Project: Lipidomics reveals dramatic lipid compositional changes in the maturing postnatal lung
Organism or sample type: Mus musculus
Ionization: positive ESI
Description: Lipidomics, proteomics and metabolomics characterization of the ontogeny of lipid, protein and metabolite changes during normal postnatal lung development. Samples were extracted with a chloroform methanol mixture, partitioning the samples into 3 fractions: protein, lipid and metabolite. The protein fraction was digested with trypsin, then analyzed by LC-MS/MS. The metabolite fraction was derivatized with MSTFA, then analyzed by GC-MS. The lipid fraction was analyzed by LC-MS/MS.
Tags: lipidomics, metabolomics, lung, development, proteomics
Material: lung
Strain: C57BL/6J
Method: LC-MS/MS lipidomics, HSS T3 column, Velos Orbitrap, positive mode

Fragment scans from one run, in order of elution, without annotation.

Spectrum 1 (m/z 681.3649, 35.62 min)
- dominant: 663.252 / 636.694 / 623.413 / 622.313 / 621.294 / 184.046
- intermediate: 664.588 / 618.573 / 593.479 / 539.498 / 501.453 / 481.353 / 339.181 / 185.207

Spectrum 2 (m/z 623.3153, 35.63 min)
- dominant: 623.313
- intermediate: 435.156 / 434.154
- minor: 433.151 / 379.093 / 378.092 / 377.089 / 321.027 / 296.110 / 295.107 / 244.996 / 239.045 / 148.119 / 147.116

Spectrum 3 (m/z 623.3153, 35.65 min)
- dominant: 567.254
- intermediate: 566.298 / 511.194 / 510.272 / 435.138 / 434.134 / 433.166
- minor: 454.129 / 337.228 / 336.172 / 335.136 / 273.169 / 272.195 / 271.181

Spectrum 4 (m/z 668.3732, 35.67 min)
- dominant: 623.313
- intermediate: 622.309 / 511.187 / 510.185
- minor: 567.250 / 566.247 / 455.126 / 454.122 / 434.155 / 337.181 / 336.178 / 280.115 / 279.112 / 272.207

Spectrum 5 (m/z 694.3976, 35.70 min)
- dominant: 621.302
- intermediate: 676.593 / 553.445 / 183.981
- minor: 677.421 / 675.852 / 664.455 / 634.852 / 633.964 / 622.268 / 551.530 / 355.403 / 328.948 / 313.257

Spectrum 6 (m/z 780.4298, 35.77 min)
- dominant: 762.402
- intermediate: 721.494 / 639.482 / 183.948 / 160.001
- minor: 763.382 / 761.332 / 720.428 / 621.530 / 597.479 / 595.581 / 454.433 / 392.255 / 361.248

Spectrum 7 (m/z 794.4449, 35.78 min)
- dominant: 184.072
- intermediate: 458.232 / 457.227 / 338.274 / 337.271 / 156.137 / 120.965
- minor: 656.882 / 611.456 / 360.257 / 359.250 / 195.001 / 174.148 / 174.088

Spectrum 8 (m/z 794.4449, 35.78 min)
- dominant: 776.397 / 458.183 / 457.202 / 174.054
- intermediate: 735.383 / 653.565 / 609.611 / 459.152 / 456.304 / 455.242 / 184.008
- minor: 622.495 / 460.339 / 337.250

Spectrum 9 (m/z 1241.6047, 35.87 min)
- dominant: 621.345
- intermediate: 1223.936 / 1101.887 / 919.381 / 797.554
- minor: 1199.402 / 1181.570 / 1100.563 / 956.062 / 889.446 / 842.527 / 829.536 / 814.576 / 793.437

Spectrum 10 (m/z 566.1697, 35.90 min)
- dominant: 510.187
- intermediate: 521.049 / 509.184 / 336.099
- minor: 548.099 / 454.116 / 453.118 / 335.115 / 280.178 / 279.042 / 272.129 / 271.175 / 242.112 / 215.033

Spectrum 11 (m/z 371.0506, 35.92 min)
- dominant: 328.960
- intermediate: 355.034 / 353.085 / 311.157 / 294.959 / 259.128 / 241.218 / 195.060 / 147.073
- minor: 354.194 / 312.336 / 203.027 / 161.032 / 129.117

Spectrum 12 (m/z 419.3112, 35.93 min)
- dominant: 293.118 / 275.059 / 127.083
- intermediate: 401.323 / 289.177 / 279.172 / 261.176 / 141.073 / 113.055 / 71.089
- minor: 402.332 / 377.122 / 363.204 / 149.063

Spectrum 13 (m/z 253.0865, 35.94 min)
- dominant: 235.176 / 196.142
- intermediate: 236.171 / 211.045 / 193.105 / 178.143 / 138.121
- minor: 217.246 / 195.095 / 194.214 / 169.174 / 154.200 / 139.169 / 137.095

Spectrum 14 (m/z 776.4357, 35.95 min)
- dominant: 758.596 / 184.035
- intermediate: 759.620 / 652.617 / 635.599 / 621.398 / 591.571 / 392.295
- minor: 719.534 / 717.550 / 716.667 / 644.706 / 643.337 / 390.358

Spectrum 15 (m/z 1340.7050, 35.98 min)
- dominant: 720.455
- intermediate: 1322.794 / 1255.246 / 1235.242 / 1055.634 / 1036.365 / 1020.329 / 924.566 / 760.522 / 751.902 / 719.346 / 697.608 / 546.345
- minor: 1051.605

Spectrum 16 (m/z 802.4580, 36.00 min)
- dominant: 182.095
- intermediate: 784.632 / 743.556 / 661.483 / 617.494 / 183.989
- minor: 783.603 / 766.661 / 644.358 / 643.479 / 386.383 / 385.282 / 337.303 / 185.094

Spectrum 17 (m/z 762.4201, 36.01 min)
- dominant: 621.426 / 184.006
- intermediate: 703.316 / 577.481 / 185.029
- minor: 745.510 / 744.492 / 719.454 / 704.392 / 622.437 / 545.495 / 339.380 / 313.272 / 198.997

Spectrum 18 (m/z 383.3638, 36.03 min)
- dominant: 161.131 / 147.116 / 135.116 / 109.100 / 95.085
- intermediate: 247.240 / 243.208 / 215.178 / 203.178 / 189.162 / 175.147 / 163.147 / 149.131 / 123.116

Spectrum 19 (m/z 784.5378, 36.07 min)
- dominant: 643.510 / 421.261 / 364.216
- intermediate: 766.542 / 403.254 / 329.207
- minor: 725.469 / 599.575 / 422.121 / 311.240 / 266.277 / 184.017

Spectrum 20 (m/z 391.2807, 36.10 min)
- dominant: 279.079 / 148.929
- intermediate: 261.114 / 166.963 / 113.057 / 71.083
- minor: 374.184 / 373.288

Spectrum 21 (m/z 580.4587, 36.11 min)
- dominant: 562.394
- intermediate: 525.237 / 183.986
- minor: 563.034

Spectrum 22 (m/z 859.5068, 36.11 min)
- dominant: 184.072
- intermediate: 505.198 / 455.183 / 207.996 / 185.075
- minor: 710.889 / 697.665 / 674.514 / 525.104 / 473.193 / 312.031 / 280.049 / 125.000 / 98.867

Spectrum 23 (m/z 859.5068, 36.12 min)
- dominant: 674.566 / 239.135
- intermediate: 841.746 / 800.352 / 739.004 / 673.513 / 672.601 / 671.523 / 505.281 / 184.063
- minor: 772.434 / 657.200 / 504.237 / 443.261

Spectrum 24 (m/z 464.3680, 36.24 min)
- dominant: 184.072 / 124.999
- intermediate: 289.157 / 203.902 / 203.218 / 149.021 / 100.111
- minor: 374.361 / 340.790 / 309.118 / 190.094 / 165.134 / 133.927 / 116.837

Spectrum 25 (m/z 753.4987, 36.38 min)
- dominant: 735.512
- intermediate: 697.474 / 679.439 / 661.489 / 599.460 / 337.226
- minor: 736.511 / 717.527 / 694.528 / 581.445 / 567.418 / 525.557 / 507.503 / 263.262

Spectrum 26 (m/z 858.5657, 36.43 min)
- dominant: 184.072
- intermediate: 673.504 / 207.996
- minor: 771.481 / 386.276 / 159.117 / 133.099 / 131.085 / 120.966 / 119.085 / 117.069 / 105.069 / 95.085 / 91.053

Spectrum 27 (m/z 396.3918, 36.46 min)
- dominant: 379.315 / 378.305
- intermediate: 361.319 / 351.398 / 339.050 / 338.279 / 336.301 / 312.192 / 298.190 / 286.184 / 284.124 / 282.192 / 256.201 / 233.219

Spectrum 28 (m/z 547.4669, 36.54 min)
- dominant: 547.472 / 237.138
- intermediate: 319.264 / 263.172 / 219.202 / 211.207 / 135.093
- minor: 473.496 / 311.209 / 293.214 / 149.095 / 137.121 / 123.119 / 121.098

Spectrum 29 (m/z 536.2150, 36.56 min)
- dominant: 299.059 / 281.049
- intermediate: 415.034 / 359.025 / 344.974 / 167.054 / 149.044
- minor: 355.068 / 341.014 / 326.964 / 239.093 / 225.042 / 223.061 / 221.083

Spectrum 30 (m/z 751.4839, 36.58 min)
- dominant: 184.072
- intermediate: 313.271 / 185.075
- minor: 359.255 / 285.219 / 267.209 / 243.208 / 201.162 / 187.147 / 155.009 / 145.100 / 124.999

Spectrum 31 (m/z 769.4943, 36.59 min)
- dominant: 184.072
- intermediate: 435.234 / 434.233 / 359.255 / 313.271 / 285.219 / 185.075
- minor: 628.529 / 485.198 / 456.218 / 433.229 / 341.245 / 267.208 / 104.106

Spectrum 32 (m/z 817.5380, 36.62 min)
- dominant: 219.172
- intermediate: 184.072 / 163.110
- minor: 481.230 / 479.213 / 459.244 / 381.237 / 359.256 / 339.287 / 203.141 / 185.075 / 120.965

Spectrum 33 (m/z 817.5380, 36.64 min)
- dominant: 632.267 / 576.210
- intermediate: 688.296 / 479.171 / 459.181
- minor: 799.384 / 631.079 / 505.189 / 481.255 / 338.231 / 337.205 / 219.076 / 183.977

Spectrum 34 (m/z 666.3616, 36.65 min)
- dominant: 621.305
- intermediate: 565.243 / 509.181 / 453.119 / 335.174 / 279.112
- minor: 433.150 / 271.203 / 223.050 / 215.141 / 184.072

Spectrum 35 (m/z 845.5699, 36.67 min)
- dominant: 184.072
- intermediate: 219.173 / 185.076
- minor: 662.477 / 509.250 / 508.247 / 458.234 / 410.273 / 388.290 / 387.284 / 338.275 / 337.271 / 124.999 / 120.965

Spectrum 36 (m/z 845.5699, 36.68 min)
- dominant: 827.548 / 660.607
- intermediate: 786.433 / 785.506 / 659.560 / 632.203 / 576.198 / 509.265 / 508.351 / 507.325 / 459.197 / 458.243 / 457.282 / 184.030

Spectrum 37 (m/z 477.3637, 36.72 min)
- dominant: 460.274 / 459.391
- intermediate: 468.855 / 445.508 / 441.491 / 419.348 / 403.330 / 389.260 / 350.223 / 319.239 / 283.242
- minor: 359.236 / 331.367 / 181.115

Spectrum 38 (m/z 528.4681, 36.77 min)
- dominant: 511.466 / 510.275
- intermediate: 528.468 / 498.313 / 492.327 / 483.402 / 472.305 / 470.411 / 452.347 / 438.242 / 405.429 / 387.308 / 208.263 / 184.078

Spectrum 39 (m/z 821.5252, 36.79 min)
- dominant: 184.072
- intermediate: 649.512 / 638.477 / 604.334 / 386.165 / 337.271 / 219.173 / 185.075
- minor: 821.528 / 387.288 / 313.249 / 133.101 / 124.999 / 98.983

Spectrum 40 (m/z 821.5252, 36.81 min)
- dominant: 803.551 / 387.239 / 337.252
- intermediate: 804.684 / 778.499 / 763.554 / 762.533 / 723.644 / 649.560 / 636.582 / 604.360 / 496.501 / 386.138 / 184.016

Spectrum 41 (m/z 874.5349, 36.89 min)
- dominant: 689.653
- intermediate: 856.648 / 787.514
- minor: 857.609 / 816.609 / 815.542 / 814.527 / 789.580 / 788.737 / 688.678 / 601.580 / 577.737 / 184.995 / 184.029

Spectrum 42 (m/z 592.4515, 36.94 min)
- dominant: 574.414
- intermediate: 576.204 / 575.277 / 532.506 / 529.425 / 488.904 / 434.379 / 395.391
- minor: 563.250 / 559.546 / 516.314 / 477.233 / 387.381 / 281.139

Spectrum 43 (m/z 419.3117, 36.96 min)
- dominant: 275.041 / 127.022
- intermediate: 293.141 / 289.110 / 261.050 / 141.067 / 85.071
- minor: 307.221 / 279.078 / 148.927 / 113.020 / 99.112

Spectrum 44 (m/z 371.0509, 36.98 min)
- dominant: 328.983
- intermediate: 355.105 / 353.071 / 311.086 / 294.933 / 259.155 / 195.019
- minor: 354.030 / 329.913 / 313.079 / 269.029 / 241.145 / 147.045 / 128.985

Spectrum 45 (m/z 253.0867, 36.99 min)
- dominant: 235.193 / 196.114
- intermediate: 236.248 / 210.991 / 195.005 / 178.109 / 138.133
- minor: 217.271 / 197.116 / 194.124 / 193.052 / 181.192 / 168.969 / 156.121

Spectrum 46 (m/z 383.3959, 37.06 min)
- dominant: 366.337 / 365.277 / 247.200
- intermediate: 367.446 / 325.139 / 323.250 / 309.301 / 285.239 / 271.144 / 239.043 / 229.255 / 175.155 / 163.196 / 135.115

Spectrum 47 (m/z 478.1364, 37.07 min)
- dominant: 462.155 / 461.420
- intermediate: 463.295 / 443.257 / 436.415 / 434.414 / 430.260 / 421.348 / 418.800
- minor: 460.521 / 398.248 / 360.094 / 307.379 / 237.074

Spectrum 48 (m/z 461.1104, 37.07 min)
- dominant: 379.224 / 322.062 / 226.801 / 195.099 / 97.892 / 94.063

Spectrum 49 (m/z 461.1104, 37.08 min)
- dominant: 443.415 / 429.065
- intermediate: 444.401 / 442.536 / 439.284 / 416.326 / 404.059 / 402.134 / 386.881 / 307.176 / 303.152 / 269.246 / 155.161 / 141.140

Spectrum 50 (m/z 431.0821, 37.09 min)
- dominant: 342.997
- intermediate: 342.012 / 340.986
- minor: 413.294 / 360.956 / 344.011 / 320.888 / 318.904

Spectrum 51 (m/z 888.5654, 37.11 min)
- dominant: 509.199 / 184.071
- intermediate: 801.541 / 527.210 / 505.224 / 487.215
- minor: 829.519 / 695.300 / 647.499 / 544.592 / 446.266 / 366.898 / 256.296 / 198.973

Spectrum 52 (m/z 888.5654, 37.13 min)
- dominant: 870.637 / 703.585 / 509.288 / 487.341
- intermediate: 871.530 / 829.628 / 828.572 / 815.553 / 790.556 / 671.634 / 608.253 / 511.318 / 473.318 / 184.079

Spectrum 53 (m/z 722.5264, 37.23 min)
- dominant: 496.299
- intermediate: 478.372 / 183.995
- minor: 704.594 / 663.406 / 468.293

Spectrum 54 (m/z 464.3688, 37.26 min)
- dominant: 184.072
- intermediate: 449.185 / 413.811 / 283.077 / 279.169 / 260.043 / 255.927 / 149.021 / 124.999

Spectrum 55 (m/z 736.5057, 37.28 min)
- dominant: 183.965
- intermediate: 736.513 / 718.689 / 600.541 / 595.521 / 186.002 / 185.019
- minor: 564.339 / 498.255 / 497.344 / 496.378 / 455.834 / 264.228 / 263.232

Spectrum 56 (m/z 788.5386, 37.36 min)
- dominant: 647.424 / 603.503 / 183.979
- intermediate: 770.575
- minor: 771.582 / 745.582 / 729.442 / 715.511 / 571.452 / 461.298 / 331.328 / 291.239 / 198.906 / 184.921

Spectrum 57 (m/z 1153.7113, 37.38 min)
- dominant: 846.726
- intermediate: 1153.707 / 1144.209 / 1135.670 / 1061.556 / 1011.729 / 873.281 / 847.516 / 845.744 / 844.578 / 682.658 / 606.377 / 503.444 / 264.206

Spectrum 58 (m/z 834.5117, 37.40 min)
- dominant: 649.479
- intermediate: 648.513 / 647.473
- minor: 816.517 / 775.610 / 747.571 / 736.537 / 650.083 / 504.169 / 503.251 / 183.968

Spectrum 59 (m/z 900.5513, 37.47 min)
- dominant: 813.437
- intermediate: 509.199 / 485.200 / 184.072
- minor: 711.493 / 572.220 / 142.947 / 124.936

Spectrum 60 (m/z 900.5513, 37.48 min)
- dominant: 813.403
- intermediate: 814.446 / 572.206
- minor: 883.499 / 882.327 / 815.619 / 715.639 / 286.904

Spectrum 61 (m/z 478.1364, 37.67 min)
- dominant: 184.072 / 124.999
- intermediate: 445.070 / 419.251 / 359.040 / 343.657 / 244.225 / 239.848 / 202.898 / 191.072 / 153.091 / 94.872

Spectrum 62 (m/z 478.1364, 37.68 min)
- dominant: 461.110
- intermediate: 460.484 / 433.267 / 429.066
- minor: 442.280 / 419.260 / 415.307 / 390.024 / 387.424 / 372.198 / 336.659 / 294.172 / 251.135

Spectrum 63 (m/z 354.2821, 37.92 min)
- dominant: 175.051 / 103.003
- intermediate: 337.198
- minor: 336.356 / 266.995

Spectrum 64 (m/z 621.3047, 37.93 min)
- dominant: 565.279
- intermediate: 509.130
- minor: 603.500 / 591.350 / 566.291 / 433.255 / 377.125 / 335.196 / 271.195

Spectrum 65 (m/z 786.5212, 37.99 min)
- dominant: 183.986
- intermediate: 768.475 / 645.514 / 601.584
- minor: 769.621 / 743.517 / 728.478 / 727.450 / 726.541 / 646.294 / 627.481 / 597.751 / 573.680 / 329.300

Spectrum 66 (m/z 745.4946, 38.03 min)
- dominant: 727.453 / 604.551 / 573.573 / 434.223 / 433.275
- intermediate: 728.422 / 689.436 / 686.442 / 647.555 / 621.502 / 435.367 / 432.217 / 418.288 / 184.045

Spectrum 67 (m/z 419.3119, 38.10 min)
- dominant: 275.071 / 127.083
- intermediate: 293.108 / 289.079 / 261.130 / 85.090
- minor: 401.424 / 307.229 / 238.141 / 148.949 / 141.092 / 113.077 / 99.066 / 71.078

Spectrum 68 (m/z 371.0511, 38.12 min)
- dominant: 328.935
- intermediate: 355.080 / 353.062 / 311.035 / 294.918 / 259.191 / 194.960
- minor: 354.043 / 313.054 / 241.136 / 203.010 / 161.022 / 146.990 / 128.963

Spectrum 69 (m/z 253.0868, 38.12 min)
- dominant: 235.162 / 196.133
- intermediate: 236.157 / 211.068 / 195.015 / 178.224 / 138.016
- minor: 217.191 / 210.168 / 197.070 / 194.126 / 193.015 / 169.125 / 154.148

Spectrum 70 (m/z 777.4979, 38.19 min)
- dominant: 313.271 / 184.072
- intermediate: 385.270 / 311.234 / 293.224 / 185.075
- minor: 777.496 / 269.225 / 267.209 / 227.177 / 213.162 / 155.009 / 129.054 / 95.085

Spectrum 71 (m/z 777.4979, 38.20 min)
- dominant: 759.477 / 385.201
- intermediate: 313.244 / 311.190 / 293.228 / 184.049
- minor: 760.390 / 636.583 / 465.250 / 449.234 / 386.178 / 367.173 / 269.148 / 185.077

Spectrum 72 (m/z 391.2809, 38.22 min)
- dominant: 279.112 / 148.942
- intermediate: 260.997 / 166.948 / 113.062
- minor: 373.293 / 278.288 / 71.061

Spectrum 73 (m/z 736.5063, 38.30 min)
- dominant: 183.934
- intermediate: 718.486 / 595.510 / 186.007 / 184.904
- minor: 719.447 / 678.432 / 676.399 / 600.506 / 551.603 / 479.371 / 456.294 / 414.299 / 192.972

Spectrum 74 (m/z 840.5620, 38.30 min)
- dominant: 184.072
- intermediate: 438.204 / 437.201
- minor: 766.430 / 510.204 / 509.199 / 385.271 / 313.272 / 124.999

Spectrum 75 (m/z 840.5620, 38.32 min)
- dominant: 655.589 / 385.245
- intermediate: 795.580 / 777.553 / 759.602 / 510.197 / 438.225 / 437.201 / 313.196 / 184.091
- minor: 822.582 / 781.641 / 623.582 / 509.217

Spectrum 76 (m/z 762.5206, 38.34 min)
- dominant: 621.457 / 183.973
- intermediate: 744.516 / 577.666
- minor: 745.501 / 719.625 / 703.566 / 622.383 / 563.561 / 480.457 / 424.255 / 313.217 / 198.947 / 185.010

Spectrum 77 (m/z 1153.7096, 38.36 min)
- dominant: 1135.794
- intermediate: 1136.519 / 1093.788 / 1025.824 / 869.801 / 862.844 / 846.676 / 845.671 / 844.521 / 839.429 / 682.705 / 520.527 / 503.704 / 446.953

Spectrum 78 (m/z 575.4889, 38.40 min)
- dominant: 557.385 / 501.505 / 321.364 / 320.312 / 319.265 / 265.225 / 264.246 / 263.276 / 239.271 / 238.159 / 237.197
- intermediate: 558.537 / 313.156 / 163.157

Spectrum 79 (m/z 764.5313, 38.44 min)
- dominant: 623.553 / 547.452
- intermediate: 746.528 / 437.251 / 183.961
- minor: 747.480 / 719.425 / 706.581 / 705.559 / 579.622 / 435.263 / 404.324 / 380.224 / 184.971

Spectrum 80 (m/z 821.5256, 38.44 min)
- dominant: 339.286 / 184.072
- intermediate: 385.271 / 311.233
- minor: 649.508 / 638.477 / 574.478 / 367.259 / 338.273 / 293.223 / 185.076 / 124.999 / 120.966 / 95.085

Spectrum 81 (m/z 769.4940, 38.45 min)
- dominant: 313.272 / 195.001 / 184.072
- intermediate: 597.479 / 575.491 / 459.247 / 431.214 / 341.245 / 339.287 / 337.272 / 311.256 / 285.220 / 197.005 / 120.965

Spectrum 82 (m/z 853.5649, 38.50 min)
- dominant: 853.572 / 835.577 / 767.497 / 766.449 / 756.579 / 669.553 / 668.797
- intermediate: 795.867 / 793.578 / 765.492 / 668.078 / 548.498 / 207.894 / 184.020

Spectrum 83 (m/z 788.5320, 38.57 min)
- dominant: 603.494 / 183.953
- intermediate: 770.601 / 647.561
- minor: 771.476 / 730.455 / 729.448 / 728.548 / 715.430 / 635.561 / 573.499 / 485.253 / 198.965 / 184.895

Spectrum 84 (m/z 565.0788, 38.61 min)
- dominant: 195.034
- intermediate: 371.052 / 329.005 / 116.967
- minor: 510.662 / 439.907 / 353.046 / 310.993 / 268.947 / 184.072 / 159.012 / 134.112 / 109.100 / 104.106

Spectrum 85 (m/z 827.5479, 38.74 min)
- dominant: 686.613
- intermediate: 809.462 / 740.433 / 668.519 / 342.296 / 341.280 / 328.249 / 327.177 / 184.102
- minor: 791.646 / 767.596 / 685.676 / 402.429 / 401.412

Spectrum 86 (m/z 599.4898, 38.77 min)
- dominant: 315.193 / 314.238 / 313.210
- minor: 582.450 / 581.385 / 345.274 / 343.260 / 319.216 / 315.956 / 269.196 / 268.220 / 267.230 / 201.095 / 131.100

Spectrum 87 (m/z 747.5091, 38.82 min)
- dominant: 729.582 / 606.625 / 384.304 / 383.370 / 365.247 / 364.300 / 184.035
- intermediate: 747.520 / 730.507 / 649.604 / 575.569 / 496.403 / 337.323 / 313.316

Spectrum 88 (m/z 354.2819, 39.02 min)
- dominant: 175.081 / 103.057
- intermediate: 337.179
- minor: 336.283 / 322.162 / 267.061

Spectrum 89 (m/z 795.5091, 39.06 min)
- dominant: 385.270 / 313.271 / 184.072
- intermediate: 311.234 / 293.224 / 185.075 / 129.053
- minor: 623.494 / 403.281 / 367.259 / 329.246 / 269.224 / 213.162 / 95.085

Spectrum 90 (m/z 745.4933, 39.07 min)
- dominant: 184.072
- intermediate: 435.237 / 434.233
- minor: 609.432 / 433.232 / 314.273 / 313.271 / 312.259 / 311.256 / 310.754 / 261.221 / 195.002 / 185.075

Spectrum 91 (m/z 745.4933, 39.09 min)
- dominant: 573.533
- intermediate: 727.620 / 435.242 / 434.338 / 433.394 / 360.227 / 335.283 / 184.085
- minor: 689.653 / 687.592 / 671.597 / 647.614 / 604.508 / 591.536
